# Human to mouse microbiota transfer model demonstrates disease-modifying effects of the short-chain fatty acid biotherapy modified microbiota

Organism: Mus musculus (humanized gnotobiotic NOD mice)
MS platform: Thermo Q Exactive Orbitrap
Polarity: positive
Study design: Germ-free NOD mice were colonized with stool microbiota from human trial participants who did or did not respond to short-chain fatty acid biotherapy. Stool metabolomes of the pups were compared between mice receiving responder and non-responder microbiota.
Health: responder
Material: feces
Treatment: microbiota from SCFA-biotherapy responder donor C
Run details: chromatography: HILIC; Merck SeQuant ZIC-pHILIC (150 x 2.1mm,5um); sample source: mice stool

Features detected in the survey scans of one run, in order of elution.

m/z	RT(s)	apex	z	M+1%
541.2662	292	3.1e6	-	-
334.1777	292	2.4e6	-	-
337.1765	292	2.3e6	-	-
345.2281	292	2.2e6	-	-
263.1402	292	2.2e6	-	-
336.1928	292	2.2e6	-	-
322.1774	292	2.1e6	-	-
137.0964	292	2.0e6	-	-
522.2475	292	1.9e6	-	-
307.1908	292	1.9e6	-	-
364.1883	292	1.9e6	-	-
395.2436	292	1.7e6	-	-
300.1812	292	1.7e6	-	-
360.2385	292	1.7e6	-	-
351.1920	292	1.7e6	-	-
349.2008	292	1.7e6	-	-
219.1384	292	1.6e6	-	-
273.1834	292	1.5e6	-	-
429.2482	292	1.5e6	-	-
289.1785	292	1.5e6	-	-
492.2352	292	1.5e6	-	-
451.2094	292	1.5e6	-	-
326.1738	292	1.5e6	-	-
349.1775	292	1.4e6	-	-
589.2878	292	1.4e6	-	-
343.1302	292	1.3e6	-	-
376.2326	292	1.3e6	-	-
496.3061	292	1.3e6	-	-
630.3013	292	1.2e6	-	-
275.1858	292	1.2e6	-	-
420.1664	292	1.1e6	-	-
199.1336	292	1.1e6	-	-
345.2041	292	1.0e6	-	-
404.1823	292	1.0e6	-	-
556.2988	293	5.1e6	-	-
378.2490	293	4.5e6	1	20
347.2434	293	3.8e6	-	-
300.2025	293	3.6e6	-	-
467.2515	293	3.1e6	-	-
343.2117	293	1.7e6	-	-
424.2079	293	1.5e6	-	-
367.1874	293	1.5e6	-	-
407.1822	293	1.5e6	-	-
361.2225	293	1.5e6	-	-
417.2026	293	1.4e6	-	-
393.1674	293	1.4e6	-	-
400.2326	293	1.3e6	-	-
375.1561	293	1.3e6	-	-
237.1488	293	1.3e6	-	-
271.1664	293	1.2e6	-	-
465.2337	293	1.0e6	-	-
452.2399	294	5.0e6	1	31
416.1706	294	4.9e6	-	-
408.2121	294	1.8e6	-	-
389.1708	294	1.8e6	-	-
437.1935	294	1.5e6	-	-
212.1286	294	1.5e6	-	-
507.2827	294	1.4e6	-	-
381.1666	294	1.4e6	-	-
495.2466	294	1.3e6	-	-
409.2219	294	1.3e6	-	-
302.2087	294	1.3e6	-	-
265.1557	294	1.2e6	-	-
460.2550	294	1.2e6	-	-
331.1305	294	1.1e6	-	-
227.1395	294	1.0e6	-	-
325.1756	295	2.9e6	-	-
307.1661	295	2.3e6	-	-
245.1388	295	2.1e6	-	-
365.1714	295	1.9e6	-	-
325.2009	295	1.7e6	-	-
209.1180	295	1.5e6	-	-
406.2084	295	1.4e6	-	-
288.1804	295	1.2e6	-	-
456.2129	295	1.1e6	-	-
397.1990	295	1.0e6	-	-
275.1616	295	1.0e6	-	-
383.1828	295	1.0e6	-	-
231.1707	296	4.7e6	-	-
369.1651	296	3.4e6	-	-
340.1884	296	2.4e6	-	-
347.1599	296	2.3e6	-	-
227.1284	296	2.1e6	-	-
363.2381	296	1.9e6	-	-
232.0975	296	1.8e6	-	-
335.1253	296	1.8e6	-	-
385.2218	296	1.4e6	-	-
317.1728	296	1.3e6	-	-
412.2094	296	1.3e6	-	-
438.2252	296	1.2e6	-	-
331.1879	296	1.2e6	-	-
358.1987	296	1.2e6	-	-
304.1184	296	1.2e6	-	-
479.2514	296	1.2e6	-	-
442.1976	296	1.1e6	-	-
346.1872	296	1.0e6	-	-
395.1809	297	2.8e6	-	-
222.1129	297	2.5e6	-	-
444.2130	297	2.3e6	-	-
293.1502	297	1.9e6	-	-
244.2018	297	1.8e6	-	-
394.1976	297	1.6e6	-	-
307.1294	297	1.3e6	-	-
230.0850	297	1.2e6	-	-
359.1614	297	1.0e6	-	-
269.1506	298	2.2e6	-	-
380.2649	298	2.0e6	-	-
362.1235	298	2.0e6	-	-
333.1451	298	1.7e6	-	-
319.1293	298	1.5e6	-	-
359.1818	298	1.2e6	-	-
409.1974	298	1.2e6	-	-
276.1232	298	1.2e6	-	-
253.1438	299	1.3e6	-	-
380.1717	299	1.2e6	-	-
291.1466	299	1.1e6	-	-
239.1499	299	3.5e6	-	-
296.1620	299	1.8e6	-	-
242.1139	299	1.3e6	-	-
345.1450	299	1.1e6	-	-
376.1398	300	1.9e6	-	-
366.1545	300	1.9e6	-	-
306.0975	300	1.3e6	-	-
423.1787	300	1.3e6	-	-
356.1884	300	1.3e6	-	-
450.2241	300	1.2e6	-	-
298.1772	300	1.1e6	-	-
391.1528	300	1.1e6	-	-
435.2251	301	3.2e6	-	-
374.2380	301	3.0e6	-	-
334.1282	301	2.1e6	-	-
273.1240	301	2.1e6	-	-
266.1388	301	1.9e6	-	-
309.1579	301	1.8e6	-	-
244.0976	301	1.5e6	-	-
325.1386	302	3.7e6	-	-
256.1760	302	2.9e6	-	-
323.1602	302	2.9e6	-	-
229.1553	302	2.9e6	-	-
506.2801	302	2.8e6	-	-
339.1548	302	2.2e6	-	-
367.1500	302	2.0e6	-	-
283.1287	302	2.0e6	-	-
309.1816	302	1.8e6	-	-
337.1400	302	1.7e6	-	-
338.1379	302	1.2e6	-	-
450.1770	302	1.2e6	-	-
258.0798	302	1.2e6	-	-
347.1825	302	1.1e6	-	-
277.1768	302	1.0e6	-	-
188.1287	303	5.5e6	-	-
378.1962	303	2.0e6	-	-
363.1551	303	1.7e6	-	-
198.1131	303	1.7e6	-	-
231.1232	303	1.5e6	-	-
408.3119	303	1.2e6	-	-
406.1503	303	1.2e6	-	-
290.1028	303	1.1e6	-	-
167.1071	303	1.1e6	-	-
254.1142	304	1.9e6	-	-
217.1571	304	1.5e6	-	-
320.1623	304	1.3e6	-	-
373.1418	304	1.2e6	-	-
429.3735	304	1.2e6	-	-
405.1675	304	1.1e6	-	-
229.1820	304	1.1e6	-	-
347.1257	304	1.1e6	-	-
271.1540	304	1.1e6	-	-
232.1547	305	1.5e6	-	-
348.1449	305	1.4e6	-	-
390.1552	305	1.1e6	-	-
240.0873	306	3.2e6	-	-
336.1434	306	2.7e6	-	-
335.1606	306	2.7e6	-	-
206.0847	306	2.1e6	-	-
409.1641	306	2.1e6	-	-
658.1986	306	1.8e6	-	-
329.1144	306	1.5e6	-	-
394.1501	306	1.4e6	-	-
249.1254	306	1.1e6	-	-
245.1502	306	1.1e6	-	-
378.1553	306	1.0e6	-	-
304.2124	307	2.3e6	-	-
364.1384	307	2.3e6	-	-
353.1711	307	2.2e6	-	-
448.2215	307	1.5e6	-	-
277.1188	307	1.3e6	-	-
285.1453	307	1.3e6	-	-
242.1391	307	1.0e6	-	-
297.1814	308	4.5e6	-	-
377.1708	308	3.1e6	-	-
268.1662	308	1.3e6	-	-
310.0914	308	1.2e6	-	-
245.2268	309	1.4e6	-	-
239.0749	309	1.3e6	-	-
212.1495	309	1.0e6	-	-
459.3827	309	3.3e6	-	-
476.4111	309	1.9e6	-	-
443.3803	309	1.8e6	-	-
377.2673	309	1.7e6	-	-
624.4475	309	1.4e6	-	-
241.1439	309	1.1e6	-	-
259.1293	309	1.1e6	-	-
211.1170	310	1.2e6	-	-
283.1659	310	1.2e6	-	-
255.1549	311	1.2e6	-	-
300.1570	311	1.2e6	-	-
440.3608	312	1.9e6	-	-
413.3784	312	1.2e6	-	-
324.2902	312	1.2e6	-	-
329.1714	312	1.2e6	-	-
490.4263	312	1.1e6	-	-
192.0691	312	1.1e6	-	-
311.1604	313	3.9e6	-	-
250.1078	314	1.4e6	-	-
310.1644	314	1.0e6	-	-
304.1393	315	1.3e6	-	-
397.1774	315	1.2e6	-	-
151.1121	315	1.0e6	-	-
327.1544	316	3.4e6	-	-
234.1340	316	1.3e6	-	-
309.0866	317	4.2e6	-	-
267.1342	317	2.0e6	-	-
439.3576	318	5.5e6	-	-
488.3748	318	1.5e6	-	-
257.0951	318	1.0e6	-	-
299.1726	319	2.1e6	-	-
310.2744	319	1.9e6	-	-
104.0707	319	1.4e6	-	-
263.1028	319	1.6e6	-	-
381.1658	319	1.1e6	-	-
257.1502	319	1.1e6	-	-
246.1704	320	5.1e6	-	-
133.1015	320	2.1e6	-	-
220.0899	320	1.2e6	-	-
917.7601	320	1.2e6	1	59
241.1802	320	1.1e6	-	-
138.0916	321	2.9e6	-	-
261.1453	321	1.2e6	-	-
346.1289	321	1.0e6	-	-
471.3476	322	3.6e6	1	38
295.1658	322	3.5e6	-	-
365.1402	322	1.5e6	-	-
297.1584	322	1.1e6	-	-
460.3868	323	1.2e6	-	-
284.1488	323	1.1e6	-	-
473.3632	324	5.5e6	-	-
271.1909	324	3.8e6	-	-
424.3661	324	1.7e6	-	-
254.1838	324	1.6e6	-	-
437.3418	324	1.3e6	-	-
223.1697	325	3.5e6	1	22
491.3737	327	4.7e6	-	-
508.4012	327	2.5e6	1	45
474.3663	327	2.0e6	-	-
265.0973	327	1.0e6	-	-
455.3524	328	5.2e6	1	35
423.3626	328	4.6e6	-	-
273.0873	328	1.5e6	-	-
171.1132	330	2.2e6	-	-
144.9825	330	1.0e6	-	-
475.3780	333	2.2e6	-	-
401.1426	335	1.9e6	-	-
492.3762	337	1.6e6	-	-
639.3245	337	1.5e6	-	-
405.1670	337	1.1e6	-	-
245.1387	340	1.2e6	-	-
248.0923	342	3.0e6	-	-
353.1421	342	1.3e6	-	-
378.1554	342	1.1e6	-	-
314.1596	343	1.1e6	-	-
262.1654	344	1.8e6	-	-
171.0657	344	1.2e6	-	-
274.1076	346	1.6e6	-	-
324.1077	348	1.2e6	-	-
325.1554	349	1.3e6	-	-
240.1236	350	5.2e6	-	-
282.0967	351	1.9e6	-	-
338.1601	351	1.5e6	-	-
228.0693	351	1.3e6	-	-
291.1458	351	1.1e6	-	-
453.2353	351	1.0e6	-	-
306.1334	352	2.1e6	-	-
392.2114	352	2.1e6	-	-
350.1231	352	1.9e6	-	-
308.1494	352	1.8e6	-	-
320.1126	352	1.7e6	-	-
290.1018	352	1.2e6	-	-
444.2129	352	1.1e6	-	-
367.2100	352	1.0e6	-	-
253.0711	353	4.7e6	-	-
273.0746	353	3.1e6	-	-
542.2728	353	2.4e6	1	33
270.1336	353	1.7e6	-	-
303.1348	353	1.4e6	-	-
237.1239	353	1.2e6	-	-
317.1142	353	1.2e6	-	-
350.1576	353	1.1e6	-	-
425.1922	354	4.8e6	1	27
256.1182	354	3.5e6	-	-
322.1275	354	3.0e6	-	-
224.0922	354	2.5e6	-	-
292.1176	354	2.5e6	-	-
369.1661	354	2.4e6	-	-
278.1019	354	2.1e6	-	-
265.1183	354	2.0e6	-	-
326.1229	354	1.9e6	-	-
316.1391	354	1.9e6	-	-
208.0974	354	1.6e6	-	-
335.1249	354	1.3e6	-	-
328.1387	354	1.3e6	-	-
378.1185	354	1.1e6	-	-
276.1451	354	1.1e6	-	-
155.0707	354	1.1e6	-	-
254.1026	355	3.6e6	-	-
338.1234	355	2.2e6	-	-
273.1242	355	2.0e6	-	-
274.1292	355	1.9e6	-	-
379.1511	355	1.3e6	-	-
154.0866	355	1.3e6	-	-
313.1395	355	1.2e6	-	-
301.1767	355	1.1e6	-	-
357.1664	355	1.0e6	-	-
239.1395	356	5.4e6	-	-
310.1286	356	4.0e6	-	-
226.1078	356	3.8e6	-	-
188.1286	356	3.7e6	-	-
222.0766	356	2.9e6	-	-
210.0766	356	2.5e6	-	-
204.1236	356	1.5e6	-	-
228.1598	356	1.4e6	-	-
361.1402	356	1.4e6	-	-
356.1336	356	1.2e6	-	-
392.1339	356	1.1e6	-	-
347.1604	356	1.0e6	-	-
375.1549	356	1.0e6	-	-
255.0864	357	4.7e6	-	-
324.1430	357	4.1e6	-	-
296.1128	357	3.1e6	-	-
244.1184	357	2.7e6	-	-
280.1175	357	2.5e6	-	-
241.0708	357	2.5e6	-	-
186.1130	357	1.8e6	-	-
184.0610	357	1.8e6	-	-
262.1076	357	1.6e6	-	-
258.0975	357	1.3e6	-	-
305.1498	357	1.2e6	-	-
323.1244	357	1.2e6	-	-
398.1442	357	1.1e6	-	-
258.1341	358	3.9e6	-	-
231.1342	358	3.0e6	-	-
216.1234	358	2.8e6	-	-
269.1132	358	2.6e6	-	-
298.1279	358	2.5e6	-	-
282.1327	358	2.5e6	-	-
294.1325	358	2.4e6	-	-
273.0865	358	1.8e6	-	-
293.1134	358	1.8e6	-	-
314.1234	358	1.8e6	-	-
144.1023	358	1.7e6	-	-
264.1233	358	1.7e6	-	-
189.0697	358	1.7e6	-	-
264.0869	358	1.5e6	-	-
354.1543	358	1.5e6	-	-
217.0643	358	1.4e6	-	-
229.1812	358	1.2e6	-	-
301.1396	358	1.2e6	-	-
352.1381	359	5.1e6	-	-
294.0971	359	4.1e6	-	-
266.1024	359	3.3e6	-	-
268.1179	359	3.0e6	-	-
182.0817	359	2.9e6	-	-
255.1340	359	2.7e6	-	-
281.1499	359	2.4e6	-	-
236.0925	359	2.4e6	-	-
325.0914	359	2.3e6	-	-
272.0642	359	2.3e6	-	-
232.1184	359	2.2e6	-	-
279.1348	359	2.2e6	-	-
241.1179	359	2.0e6	-	-
312.1435	359	1.9e6	-	-
326.1589	359	1.9e6	-	-
296.1482	359	1.9e6	-	-
254.1142	359	1.9e6	-	-
309.1437	359	1.7e6	-	-
194.0820	359	1.4e6	-	-
368.1336	359	1.4e6	-	-
195.1136	359	1.3e6	-	-
258.0798	359	1.3e6	-	-
166.0867	359	1.3e6	-	-
370.1495	359	1.3e6	-	-
276.0873	359	1.3e6	-	-
116.0708	359	1.1e6	-	-
278.1606	359	1.1e6	-	-
230.1390	359	1.1e6	-	-
396.1289	359	1.0e6	-	-
239.0749	359	1.0e6	-	-
289.1113	360	5.4e6	-	-
174.1129	360	4.1e6	-	-
380.1338	360	3.5e6	-	-
